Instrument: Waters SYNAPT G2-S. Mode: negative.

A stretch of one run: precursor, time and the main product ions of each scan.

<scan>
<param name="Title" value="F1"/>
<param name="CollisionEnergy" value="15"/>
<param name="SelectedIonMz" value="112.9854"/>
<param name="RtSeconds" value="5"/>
<mz>99.9269 57.9064</mz>
<intensity>999 742</intensity>
</scan>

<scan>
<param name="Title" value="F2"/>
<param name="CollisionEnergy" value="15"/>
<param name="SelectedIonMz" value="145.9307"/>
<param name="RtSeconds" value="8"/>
<mz>85.8739</mz>
<intensity>999</intensity>
</scan>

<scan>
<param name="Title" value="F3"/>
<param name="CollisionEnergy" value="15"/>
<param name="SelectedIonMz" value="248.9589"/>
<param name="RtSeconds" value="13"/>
<mz>157.9045 136.9323 134.9595 116.9286</mz>
<intensity>615 999 640 538</intensity>
</scan>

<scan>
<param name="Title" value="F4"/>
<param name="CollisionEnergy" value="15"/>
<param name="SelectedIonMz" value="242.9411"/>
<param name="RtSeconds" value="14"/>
<mz>225.8689 225.1390 196.9286 187.0043 146.9586 130.9666</mz>
<intensity>214 149 123 130 149 999</intensity>
</scan>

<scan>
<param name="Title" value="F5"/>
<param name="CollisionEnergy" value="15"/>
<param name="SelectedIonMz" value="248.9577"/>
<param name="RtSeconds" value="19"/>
<mz>173.0009 152.9149 115.9255 112.9862 107.9076</mz>
<intensity>999 780 999 749 531</intensity>
</scan>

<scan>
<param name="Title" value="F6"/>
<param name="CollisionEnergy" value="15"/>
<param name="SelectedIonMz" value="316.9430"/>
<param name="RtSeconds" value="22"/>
<mz>272.8806 230.8916 184.0449 181.9884 181.0345 180.9135 174.9531 161.0423 142.8952 112.9866</mz>
<intensity>868 710 841 600 894 789 500 683 579 999</intensity>
</scan>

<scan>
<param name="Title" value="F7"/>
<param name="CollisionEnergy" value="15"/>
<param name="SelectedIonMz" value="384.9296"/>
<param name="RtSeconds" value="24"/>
<mz>303.8425 239.9020 226.8749 206.8965 183.0258 179.2124 153.8730 136.9349 112.9862 112.9814</mz>
<intensity>666 999 640 717 845 948 922 666 948 743</intensity>
</scan>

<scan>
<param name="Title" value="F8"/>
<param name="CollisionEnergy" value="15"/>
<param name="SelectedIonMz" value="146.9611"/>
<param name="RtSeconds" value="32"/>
<mz>124.4497 109.3251 72.6326</mz>
<intensity>999 999 949</intensity>
</scan>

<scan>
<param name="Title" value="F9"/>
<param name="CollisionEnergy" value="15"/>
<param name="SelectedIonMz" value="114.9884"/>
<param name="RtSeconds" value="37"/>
<mz>109.5162</mz>
<intensity>999</intensity>
</scan>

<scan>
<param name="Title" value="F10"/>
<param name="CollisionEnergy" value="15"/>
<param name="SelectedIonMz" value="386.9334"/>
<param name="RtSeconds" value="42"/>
<mz>294.8243 244.8957 238.8555 236.8633 234.8661 193.0317 178.8963 94.9253 92.9282 78.9602</mz>
<intensity>263 265 295 426 999 235 265 426 582 317</intensity>
</scan>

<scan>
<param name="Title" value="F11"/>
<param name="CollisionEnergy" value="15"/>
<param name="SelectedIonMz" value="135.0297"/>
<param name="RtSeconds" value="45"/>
<mz>75.0089</mz>
<intensity>999</intensity>
</scan>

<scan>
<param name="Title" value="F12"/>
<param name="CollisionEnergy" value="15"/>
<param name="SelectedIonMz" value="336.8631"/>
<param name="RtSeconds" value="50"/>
<mz>241.0062 216.9077 169.0217 168.0310 168.0244 167.0199 162.0186 124.0157 96.9604 79.9607</mz>
<intensity>96 964 129 59 93 76 63 105 999 65</intensity>
</scan>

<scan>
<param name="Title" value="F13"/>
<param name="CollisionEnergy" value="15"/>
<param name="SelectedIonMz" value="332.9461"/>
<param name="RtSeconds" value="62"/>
<mz>297.9908 228.9414 228.9343 216.9073 191.0175 167.0194 156.9535 124.0169 96.9591 87.0087</mz>
<intensity>170 403 196 371 181 999 155 310 585 360</intensity>
</scan>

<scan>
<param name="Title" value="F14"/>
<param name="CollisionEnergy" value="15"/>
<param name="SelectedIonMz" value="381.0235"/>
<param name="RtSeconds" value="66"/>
<mz>338.0263 286.0384 260.8722 191.0186 168.9926 167.0199 134.0466 124.0135 111.0084 96.9587</mz>
<intensity>141 225 279 276 125 999 232 269 298 177</intensity>
</scan>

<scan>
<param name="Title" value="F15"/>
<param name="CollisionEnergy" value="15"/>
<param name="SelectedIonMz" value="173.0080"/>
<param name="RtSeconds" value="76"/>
<mz>173.0051 132.9932 78.0415</mz>
<intensity>692 999 572</intensity>
</scan>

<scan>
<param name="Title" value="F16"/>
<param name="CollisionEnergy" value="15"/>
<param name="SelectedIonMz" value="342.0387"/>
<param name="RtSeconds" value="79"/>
<mz>222.9874 194.0427 176.9800 168.0284 167.0348 166.0474 152.0105 128.0367 125.0228 96.9599</mz>
<intensity>282 947 307 271 481 999 420 353 345 622</intensity>
</scan>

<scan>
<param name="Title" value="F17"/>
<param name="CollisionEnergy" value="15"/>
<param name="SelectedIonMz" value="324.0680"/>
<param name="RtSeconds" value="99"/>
<mz>180.0347 148.0406 147.0249 140.0714 137.0265 134.0448 120.0427 108.0472 108.0434 96.9605</mz>
<intensity>74 999 54 56 56 51 60 67 66 55</intensity>
</scan>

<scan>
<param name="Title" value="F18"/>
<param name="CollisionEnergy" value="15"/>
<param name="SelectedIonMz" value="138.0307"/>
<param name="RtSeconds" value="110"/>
<mz>108.0225 92.0259</mz>
<intensity>999 260</intensity>
</scan>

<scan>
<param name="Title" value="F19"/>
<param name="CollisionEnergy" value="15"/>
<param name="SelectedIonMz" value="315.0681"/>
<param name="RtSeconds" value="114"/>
<mz>220.0990 191.0582 177.0209 167.0474 139.0378 138.0165 123.0446 123.0109 96.9580 82.0063</mz>
<intensity>825 651 921 619 999 572 746 826 825 984</intensity>
</scan>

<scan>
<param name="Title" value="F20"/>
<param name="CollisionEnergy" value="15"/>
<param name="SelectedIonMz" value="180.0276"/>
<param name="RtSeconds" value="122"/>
<mz>180.0275 166.0348 166.0231 152.0150 138.0261 137.0239 136.0433 133.9934 93.0344 78.0145</mz>
<intensity>242 63 53 82 82 999 56 48 114 65</intensity>
</scan>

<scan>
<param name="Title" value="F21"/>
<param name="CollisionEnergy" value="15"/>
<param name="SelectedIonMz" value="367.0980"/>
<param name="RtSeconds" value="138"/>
<mz>195.0657 194.0522 193.0490 191.0551 173.0451 149.0603 135.0401 134.0370 117.0348 85.0304</mz>
<intensity>104 165 849 105 39 100 80 999 64 32</intensity>
</scan>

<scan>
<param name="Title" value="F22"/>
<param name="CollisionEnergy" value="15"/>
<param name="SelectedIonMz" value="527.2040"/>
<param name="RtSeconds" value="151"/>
<mz>326.0833 263.0990 212.0013 178.0481 175.0272 151.0385 150.0556 145.0624 113.0233 109.0400</mz>
<intensity>205 260 999 300 133 256 426 337 207 151</intensity>
</scan>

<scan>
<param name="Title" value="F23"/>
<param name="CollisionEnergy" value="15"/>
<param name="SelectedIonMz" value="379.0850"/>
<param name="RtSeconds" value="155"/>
<mz>370.2008 303.0836 285.0735 207.0616 203.1280 179.0513 178.0493 137.0603 137.0222 134.0612</mz>
<intensity>174 326 283 200 256 186 999 263 221 285</intensity>
</scan>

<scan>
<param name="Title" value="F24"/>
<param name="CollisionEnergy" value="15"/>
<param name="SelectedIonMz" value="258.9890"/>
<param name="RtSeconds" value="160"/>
<mz>216.1310 215.1265 197.1167 181.0849 179.0340 166.0257 137.0609 135.0448 115.0760 83.0514</mz>
<intensity>71 999 88 158 93 78 131 97 74 69</intensity>
</scan>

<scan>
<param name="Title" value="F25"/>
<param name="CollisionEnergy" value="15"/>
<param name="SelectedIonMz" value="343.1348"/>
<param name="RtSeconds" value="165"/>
<mz>275.1465 265.0703 263.1107 263.0891 262.1088 247.0817 189.0910 149.0571 135.0460 123.0450</mz>
<intensity>181 336 282 335 999 270 193 213 343 205</intensity>
</scan>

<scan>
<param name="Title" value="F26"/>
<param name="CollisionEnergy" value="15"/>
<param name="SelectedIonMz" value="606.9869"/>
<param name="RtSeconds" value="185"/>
<mz>397.9992 396.9960 189.0028 188.0090 187.0059 107.0502 79.9563</mz>
<intensity>60 363 39 82 999 148 30</intensity>
</scan>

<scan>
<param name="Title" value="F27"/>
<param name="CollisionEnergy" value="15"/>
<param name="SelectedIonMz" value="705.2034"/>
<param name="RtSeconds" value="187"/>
<mz>705.2031 529.1794 429.0856 396.9962 385.0130 223.0802 188.0082 187.0069 186.9862 107.0509</mz>
<intensity>382 209 47 70 84 43 202 999 44 234</intensity>
</scan>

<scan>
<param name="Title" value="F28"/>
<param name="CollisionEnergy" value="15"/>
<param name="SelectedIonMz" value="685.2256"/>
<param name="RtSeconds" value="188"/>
<mz>606.1062 479.0648 443.1649 398.0033 303.0678 273.0318 188.0097 187.0058 166.1441 107.0501</mz>
<intensity>36 50 44 54 76 55 141 999 56 195</intensity>
</scan>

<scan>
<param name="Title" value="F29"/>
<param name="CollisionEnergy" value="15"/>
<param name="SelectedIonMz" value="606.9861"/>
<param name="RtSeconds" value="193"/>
<mz>560.1212 471.1834 401.1313 384.1306 383.1237 353.0667 187.0053 145.0632 103.9696 86.0380</mz>
<intensity>238 180 285 293 445 344 999 184 176 234</intensity>
</scan>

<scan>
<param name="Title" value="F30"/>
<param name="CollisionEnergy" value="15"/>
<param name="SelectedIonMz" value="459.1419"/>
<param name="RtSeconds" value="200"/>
<mz>333.0535 286.1112 285.1072 284.0974 283.0529 248.9772 223.0469 216.1121 194.0559 188.0802</mz>
<intensity>352 313 999 785 158 157 167 620 154 169</intensity>
</scan>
